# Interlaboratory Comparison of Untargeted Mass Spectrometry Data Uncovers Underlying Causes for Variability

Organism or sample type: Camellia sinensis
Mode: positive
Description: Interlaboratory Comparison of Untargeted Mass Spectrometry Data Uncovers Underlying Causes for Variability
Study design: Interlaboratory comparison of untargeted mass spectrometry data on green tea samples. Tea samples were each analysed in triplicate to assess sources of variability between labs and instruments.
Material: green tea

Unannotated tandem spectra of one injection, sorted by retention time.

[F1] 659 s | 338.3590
#peak_mz	int
256.264	1.00
257.268	0.18
298.310	0.03

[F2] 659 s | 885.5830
#peak_mz	int
355.072	0.12
429.089	0.16
575.267	0.58
576.266	0.19
591.261	0.92
592.264	0.33
608.264	0.13
609.272	1.00
610.274	0.31
869.556	0.49
870.561	0.24

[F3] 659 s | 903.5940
#peak_mz	int
520.245	0.14
575.266	1.00
576.267	0.37
577.272	0.11
593.237	0.16
605.238	0.15
606.239	0.24
606.283	0.37
607.243	0.12
607.287	0.15
623.247	0.16
624.252	0.31
625.264	0.45
626.266	0.20
661.303	0.67
662.305	0.29
869.556	0.17
870.560	0.14
871.544	0.13
885.550	0.28
886.557	0.44
887.560	0.24

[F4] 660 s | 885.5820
#peak_mz	int
355.070	0.13
429.090	0.14
575.265	0.60
576.271	0.18
591.261	1.00
592.264	0.28
608.260	0.13
609.271	0.91
610.275	0.28
869.557	0.45
870.561	0.27

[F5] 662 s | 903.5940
#peak_mz	int
520.247	0.10
575.266	1.00
576.268	0.37
577.267	0.10
591.261	0.09
593.241	0.22
605.237	0.12
606.240	0.27
606.287	0.21
607.248	0.16
623.248	0.14
624.252	0.29
625.262	0.54
626.267	0.17
661.302	0.72
662.304	0.32
869.557	0.16
870.558	0.13
871.542	0.12
885.549	0.28
886.555	0.33
887.558	0.21

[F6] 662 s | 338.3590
#peak_mz	int
83.085	0.03
97.101	0.02
256.264	1.00
257.267	0.19
281.052	0.02
298.310	0.08
303.302	0.03
321.321	0.03

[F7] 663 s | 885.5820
#peak_mz	int
355.069	0.12
429.087	0.16
575.264	0.55
576.268	0.19
591.261	1.00
592.264	0.36
608.261	0.14
609.269	1.00
610.276	0.36
869.554	0.51
870.558	0.31

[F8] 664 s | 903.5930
#peak_mz	int
515.244	0.09
575.265	1.00
576.271	0.42
577.272	0.11
591.261	0.11
593.249	0.23
605.242	0.14
606.243	0.24
606.290	0.12
607.252	0.12
623.249	0.16
624.253	0.29
625.264	0.45
626.268	0.15
661.302	0.69
662.305	0.29
869.554	0.21
870.558	0.16
871.543	0.15
885.547	0.26
886.554	0.33
887.546	0.09

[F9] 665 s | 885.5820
#peak_mz	int
355.071	0.11
429.089	0.13
575.266	0.56
576.267	0.20
591.260	1.00
592.265	0.31
608.261	0.13
609.271	0.99
610.273	0.26
869.557	0.48
870.558	0.31

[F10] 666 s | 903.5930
#peak_mz	int
515.243	0.09
575.266	1.00
576.270	0.43
577.271	0.09
591.252	0.10
593.243	0.16
606.242	0.20
606.284	0.13
607.256	0.16
623.248	0.12
624.255	0.18
625.263	0.38
626.264	0.13
661.301	0.68
662.304	0.30
663.303	0.09
869.557	0.19
870.555	0.13
871.538	0.12
885.550	0.20
886.554	0.24
887.563	0.17

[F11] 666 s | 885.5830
#peak_mz	int
355.069	0.10
429.090	0.13
575.265	0.54
576.269	0.21
591.260	1.00
592.263	0.32
607.254	0.10
608.261	0.13
609.272	0.92
610.274	0.27
869.556	0.52
870.560	0.30

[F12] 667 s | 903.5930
#peak_mz	int
515.240	0.08
575.265	1.00
576.269	0.42
577.271	0.09
593.239	0.14
605.238	0.09
606.242	0.16
606.290	0.08
607.245	0.11
623.247	0.08
624.253	0.17
625.265	0.40
626.267	0.18
661.301	0.77
662.303	0.31
663.306	0.09
869.553	0.19
870.560	0.14
871.543	0.13
885.551	0.18
886.555	0.25
887.561	0.12

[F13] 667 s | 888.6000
#peak_mz	int
221.086	0.25
281.051	0.18
341.017	0.21
355.070	0.42
356.071	0.13
429.089	0.42
430.088	0.14
431.085	0.09
575.263	0.49
576.268	0.35
591.260	1.00
592.261	0.60
593.267	0.14
608.262	0.10
608.985	0.11
609.269	0.92
610.273	0.57
611.270	0.15
697.061	0.10
869.557	0.43
870.556	0.42
871.561	0.15

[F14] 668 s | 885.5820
#peak_mz	int
355.069	0.12
429.089	0.11
575.264	0.56
576.269	0.17
591.259	1.00
592.262	0.35
608.261	0.15
609.270	0.93
610.272	0.29
869.555	0.53
870.558	0.28

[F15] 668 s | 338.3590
#peak_mz	int
69.070	0.16
81.070	0.23
83.086	0.42
95.087	0.28
97.102	0.51
100.077	0.14
109.102	0.24
111.117	0.34
114.092	0.25
121.102	0.19
123.118	0.19
125.134	0.16
128.108	0.20
135.118	0.35
142.124	0.16
149.133	0.27
163.149	0.18
256.264	0.37
303.305	0.84
304.308	0.23
321.316	1.00
322.319	0.25

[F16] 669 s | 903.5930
#peak_mz	int
515.242	0.09
575.265	1.00
576.267	0.39
577.269	0.10
593.239	0.13
605.240	0.06
606.238	0.13
607.249	0.07
623.251	0.07
624.253	0.14
625.263	0.32
626.267	0.10
660.290	0.07
661.301	0.71
662.304	0.35
663.307	0.08
869.558	0.18
870.557	0.12
871.547	0.13
885.550	0.16
886.558	0.18
887.561	0.12

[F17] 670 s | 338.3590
#peak_mz	int
69.070	0.17
81.071	0.18
83.086	0.37
95.086	0.27
97.102	0.46
100.076	0.14
109.102	0.23
111.118	0.30
114.092	0.23
121.102	0.19
123.117	0.17
125.133	0.14
128.108	0.20
135.118	0.32
142.124	0.15
149.133	0.27
163.148	0.18
256.264	0.16
303.305	0.80
304.308	0.20
321.316	1.00
322.319	0.25

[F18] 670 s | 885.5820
#peak_mz	int
429.089	0.12
575.267	0.53
576.268	0.17
591.261	1.00
592.264	0.35
608.260	0.14
609.270	0.89
610.274	0.30
869.554	0.50
870.560	0.29

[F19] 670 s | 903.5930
#peak_mz	int
515.245	0.09
575.265	1.00
576.268	0.38
577.272	0.09
591.259	0.06
593.239	0.15
593.279	0.06
606.240	0.08
607.256	0.07
624.254	0.13
625.264	0.31
626.268	0.15
660.294	0.06
661.302	0.82
662.305	0.34
663.307	0.08
869.556	0.19
870.557	0.12
871.541	0.09
885.552	0.15
886.556	0.17
887.561	0.09

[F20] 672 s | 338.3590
#peak_mz	int
69.070	0.19
81.071	0.20
83.086	0.34
95.087	0.26
97.102	0.46
100.077	0.17
109.102	0.24
111.118	0.32
114.092	0.24
121.102	0.18
123.118	0.18
125.133	0.14
128.108	0.18
135.118	0.27
142.123	0.14
149.133	0.29
163.149	0.19
256.264	0.34
303.305	0.79
304.308	0.19
321.316	1.00
322.319	0.25

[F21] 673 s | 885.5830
#peak_mz	int
429.087	0.14
575.265	0.54
576.265	0.19
591.260	1.00
592.263	0.35
608.261	0.13
609.271	0.90
610.272	0.31
869.556	0.49
870.559	0.28

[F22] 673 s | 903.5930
#peak_mz	int
515.242	0.09
575.265	1.00
576.269	0.43
577.269	0.09
591.261	0.06
593.242	0.14
593.276	0.06
594.238	0.06
606.243	0.07
624.255	0.11
625.265	0.29
626.269	0.12
660.293	0.07
661.302	0.79
662.303	0.32
663.309	0.08
869.557	0.20
870.560	0.15
871.543	0.12
885.552	0.13
886.557	0.16
887.562	0.08

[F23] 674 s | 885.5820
#peak_mz	int
429.091	0.11
575.265	0.51
576.268	0.17
591.261	1.00
592.262	0.33
608.262	0.15
609.269	0.92
610.272	0.28
869.555	0.50
870.558	0.28

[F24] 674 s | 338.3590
#peak_mz	int
69.070	0.19
81.070	0.23
83.086	0.40
95.086	0.32
97.102	0.48
109.102	0.25
111.081	0.14
111.118	0.34
114.092	0.23
121.102	0.21
123.118	0.16
128.108	0.24
135.117	0.35
139.114	0.14
142.123	0.15
149.133	0.25
163.148	0.20
256.263	0.63
303.305	0.83
304.308	0.19
321.315	1.00
322.319	0.29

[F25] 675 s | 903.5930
#peak_mz	int
515.246	0.08
575.265	1.00
576.269	0.43
577.276	0.07
591.260	0.07
593.241	0.12
607.252	0.07
623.247	0.05
624.251	0.10
625.263	0.26
626.268	0.11
660.292	0.09
661.301	0.72
662.305	0.33
663.309	0.08
869.555	0.20
870.561	0.12
871.547	0.13
872.538	0.06
885.549	0.15
886.555	0.17
887.560	0.08

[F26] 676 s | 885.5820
#peak_mz	int
429.087	0.13
575.265	0.51
576.265	0.17
591.259	1.00
592.262	0.31
608.262	0.14
609.269	0.86
610.272	0.28
869.555	0.54
870.556	0.32

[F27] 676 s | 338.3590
#peak_mz	int
69.070	0.21
81.071	0.20
83.086	0.34
95.087	0.27
97.102	0.52
109.102	0.28
111.117	0.32
114.092	0.24
121.102	0.28
123.117	0.18
125.134	0.16
128.107	0.19
135.118	0.38
142.124	0.18
149.134	0.32
156.138	0.20
163.150	0.16
256.264	0.83
303.305	0.92
304.307	0.20
321.316	1.00
322.317	0.25

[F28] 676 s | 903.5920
#peak_mz	int
515.243	0.09
575.265	1.00
576.267	0.39
577.269	0.09
591.258	0.06
593.241	0.12
594.241	0.07
607.247	0.05
624.254	0.09
625.263	0.25
626.268	0.10
660.291	0.08
661.302	0.71
662.303	0.33
663.307	0.08
869.554	0.20
870.557	0.11
871.540	0.12
872.535	0.07
885.550	0.11
886.555	0.16
887.558	0.09

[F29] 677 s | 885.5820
#peak_mz	int
575.265	0.51
576.268	0.18
591.260	1.00
592.263	0.38
608.260	0.14
609.270	0.92
610.271	0.25
869.556	0.50
870.562	0.35

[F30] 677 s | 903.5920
#peak_mz	int
515.246	0.08
575.265	1.00
576.268	0.42
577.271	0.08
591.256	0.06
593.238	0.16
594.251	0.07
623.250	0.05
624.247	0.08
625.265	0.28
626.268	0.10
660.295	0.06
661.301	0.76
662.303	0.38
663.308	0.09
869.557	0.23
870.557	0.13
871.544	0.13
872.543	0.07
885.550	0.12
886.558	0.16
887.560	0.09

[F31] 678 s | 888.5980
#peak_mz	int
221.085	0.23
281.052	0.14
341.018	0.19
355.070	0.43
356.071	0.15
429.089	0.51
430.089	0.19
431.086	0.10
547.271	0.08
575.265	0.50
576.267	0.32
591.261	1.00
592.264	0.71
593.268	0.18
608.263	0.13
609.270	0.93
610.273	0.57
611.270	0.16
697.058	0.10
869.556	0.44
870.560	0.50
871.562	0.19

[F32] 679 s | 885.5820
#peak_mz	int
429.087	0.11
575.265	0.49
576.267	0.15
591.260	1.00
592.262	0.33
608.260	0.12
609.269	0.75
610.272	0.25
869.556	0.49
870.559	0.32

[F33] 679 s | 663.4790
#peak_mz	int
311.293	0.02
495.265	0.21
496.269	0.07
551.328	0.66
552.329	0.24
553.335	0.05
607.390	1.00
608.393	0.46
609.394	0.10

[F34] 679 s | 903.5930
#peak_mz	int
515.243	0.07
575.264	1.00
576.269	0.42
577.275	0.07
591.257	0.07
593.238	0.15
594.243	0.07
607.253	0.07
623.253	0.07
624.255	0.12
625.264	0.31
626.268	0.11
660.292	0.09
661.302	0.76
662.304	0.35
663.313	0.07
869.557	0.19
870.556	0.16
871.547	0.11
885.549	0.10
886.554	0.15
887.560	0.08

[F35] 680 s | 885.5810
#peak_mz	int
575.265	0.45
576.267	0.16
591.260	1.00
592.262	0.37
608.260	0.13
609.269	0.78
610.273	0.24
869.555	0.49
870.563	0.29

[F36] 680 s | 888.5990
#peak_mz	int
221.085	0.23
281.051	0.15
341.020	0.15
355.070	0.35
356.072	0.11
429.088	0.40
430.091	0.13
431.086	0.09
531.238	0.08
575.264	0.48
576.266	0.27
591.261	1.00
592.263	0.64
593.266	0.16
608.261	0.09
608.988	0.08
609.270	0.86
610.272	0.49
611.270	0.16
869.555	0.45
870.561	0.48
871.563	0.19

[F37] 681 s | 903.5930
#peak_mz	int
515.243	0.09
575.266	1.00
576.269	0.37
577.272	0.09
593.241	0.20
594.241	0.07
606.241	0.05
607.254	0.06
623.249	0.06
624.252	0.14
625.263	0.32
626.268	0.11
660.294	0.07
661.302	0.72
662.304	0.36
663.300	0.07
869.558	0.19
870.559	0.12
871.543	0.10
885.546	0.09
886.558	0.12
887.562	0.07

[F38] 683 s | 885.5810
#peak_mz	int
429.089	0.11
575.265	0.43
576.269	0.14
591.260	1.00
592.263	0.34
608.261	0.12
609.270	0.76
610.272	0.25
869.555	0.51
870.560	0.29

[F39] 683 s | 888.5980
#peak_mz	int
221.085	0.19
281.053	0.14
341.016	0.15
355.070	0.38
356.070	0.10
429.089	0.39
430.090	0.16
431.085	0.07
547.269	0.07
575.265	0.39
576.268	0.27
591.260	1.00
592.263	0.65
593.267	0.14
608.263	0.11
609.269	0.76
610.273	0.47
611.276	0.13
869.556	0.42
870.558	0.47
871.562	0.16
886.558	0.07

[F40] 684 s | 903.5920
#peak_mz	int
515.243	0.08
575.265	1.00
576.268	0.40
577.273	0.10
593.238	0.22
594.249	0.08
607.252	0.06
623.249	0.07
624.252	0.15
625.264	0.39
626.269	0.17
627.256	0.06
660.296	0.07
661.301	0.78
662.303	0.33
663.309	0.06
869.556	0.23
870.558	0.14
871.548	0.13
885.549	0.14
886.560	0.14
887.563	0.10

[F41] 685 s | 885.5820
#peak_mz	int
575.266	0.47
576.269	0.14
591.260	1.00
592.263	0.32
608.263	0.14
609.271	0.82
610.275	0.27
869.555	0.53
870.557	0.29

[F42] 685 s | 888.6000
#peak_mz	int
221.085	0.20
281.052	0.15
341.018	0.14
355.070	0.32
356.069	0.11
357.069	0.07
429.088	0.43
430.090	0.14
431.085	0.08
575.264	0.39
576.269	0.25
591.259	1.00
592.261	0.64
593.266	0.15
608.262	0.14
609.268	0.82
610.273	0.51
611.274	0.12
869.556	0.42
870.560	0.50
871.561	0.19
886.555	0.07

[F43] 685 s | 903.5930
#peak_mz	int
515.247	0.06
575.265	1.00
576.267	0.40
577.275	0.09
593.238	0.24
594.246	0.12
606.245	0.06
623.249	0.08
624.252	0.17
625.262	0.40
626.269	0.15
660.295	0.06
661.301	0.70
662.304	0.34
663.302	0.08
869.551	0.18
870.557	0.12
871.543	0.13
885.553	0.12
886.556	0.17
887.554	0.09
887.661	0.08

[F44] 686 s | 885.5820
#peak_mz	int
429.088	0.10
575.265	0.39
576.269	0.12
591.261	1.00
592.264	0.35
608.260	0.10
609.270	0.71
610.275	0.24
869.554	0.50
870.557	0.29

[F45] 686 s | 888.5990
#peak_mz	int
221.085	0.18
281.052	0.13
341.018	0.14
355.070	0.36
356.070	0.11
429.089	0.35
430.090	0.14
431.087	0.08
575.265	0.40
576.269	0.27
577.271	0.06
591.260	1.00
592.263	0.58
593.266	0.15
608.264	0.10
609.269	0.80
610.271	0.48
611.280	0.10
697.061	0.07
869.556	0.43
870.560	0.48
871.565	0.16

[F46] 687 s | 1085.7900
#peak_mz	int
1085.632	0.01
1085.752	1.00
1085.862	0.02

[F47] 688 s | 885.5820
#peak_mz	int
429.088	0.10
575.265	0.39
576.269	0.13
591.260	1.00
592.263	0.34
608.263	0.11
609.271	0.76
610.273	0.24
869.556	0.52
870.559	0.29

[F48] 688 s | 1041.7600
#peak_mz	int
1041.618	0.01
1041.726	1.00
1041.822	0.03

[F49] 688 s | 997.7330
#peak_mz	int
997.608	0.01
997.699	1.00
997.794	0.03

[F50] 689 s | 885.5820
#peak_mz	int
575.266	0.38
576.268	0.10
591.260	1.00
592.263	0.32
608.262	0.11
609.271	0.77
610.275	0.25
869.557	0.51
870.561	0.32

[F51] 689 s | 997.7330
#peak_mz	int
997.606	0.01
997.700	1.00
997.796	0.03

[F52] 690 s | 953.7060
#peak_mz	int
953.512	0.01
953.586	0.01
953.673	1.00
953.768	0.02

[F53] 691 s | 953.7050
#peak_mz	int
953.502	0.01
953.575	0.01
953.673	1.00
953.771	0.02

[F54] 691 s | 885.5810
#peak_mz	int
89.061	0.09
133.086	0.13
177.113	0.09
575.264	0.33
576.269	0.12
591.259	1.00
592.262	0.32
608.261	0.11
609.271	0.76
610.273	0.24
869.557	0.49
870.557	0.31

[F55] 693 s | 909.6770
#peak_mz	int
909.540	0.01
909.647	1.00
909.745	0.02
909.907	0.01
910.054	0.01

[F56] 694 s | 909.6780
#peak_mz	int
518.795	1.00
616.768	0.56

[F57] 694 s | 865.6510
#peak_mz	int
278.881	0.18
376.852	0.62
472.807	0.16
474.826	1.00
476.824	0.16
488.781	0.08
490.782	0.07
530.726	0.07
572.804	0.23
639.496	0.33
640.505	0.11

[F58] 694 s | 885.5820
#peak_mz	int
396.789	0.12
492.768	0.13
492.802	0.21
494.778	0.20
496.773	0.17
575.263	0.17
576.510	0.15
591.264	1.00
592.266	0.43
592.756	0.14
607.251	0.27
608.259	0.26
609.270	0.83
610.256	0.11
610.280	0.16
627.451	0.13
787.467	0.16
806.421	0.11
869.553	0.43
870.542	0.32
870.583	0.16
871.564	0.14

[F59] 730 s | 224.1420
#peak_mz	int
58.064	0.04
60.081	0.05
79.055	0.08
91.056	0.03
93.070	0.34
97.969	0.04
113.966	0.03
119.050	0.02
121.066	0.30
122.069	0.02
136.929	0.03
141.934	0.03
141.960	0.02
153.909	0.08
165.055	1.00
165.914	0.10
166.060	0.09
167.913	0.18
168.947	0.08
169.909	0.05
185.902	0.04

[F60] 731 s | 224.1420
#peak_mz	int
58.067	0.04
79.054	0.12
91.055	0.03
93.070	0.28
94.074	0.03
97.969	0.06
119.049	0.04
121.066	0.30
122.070	0.03
136.933	0.02
140.953	0.03
141.959	0.03
152.904	0.02
153.916	0.06
165.056	1.00
165.914	0.05
166.056	0.12
167.911	0.18
168.947	0.08
169.908	0.04
183.924	0.03
185.902	0.03
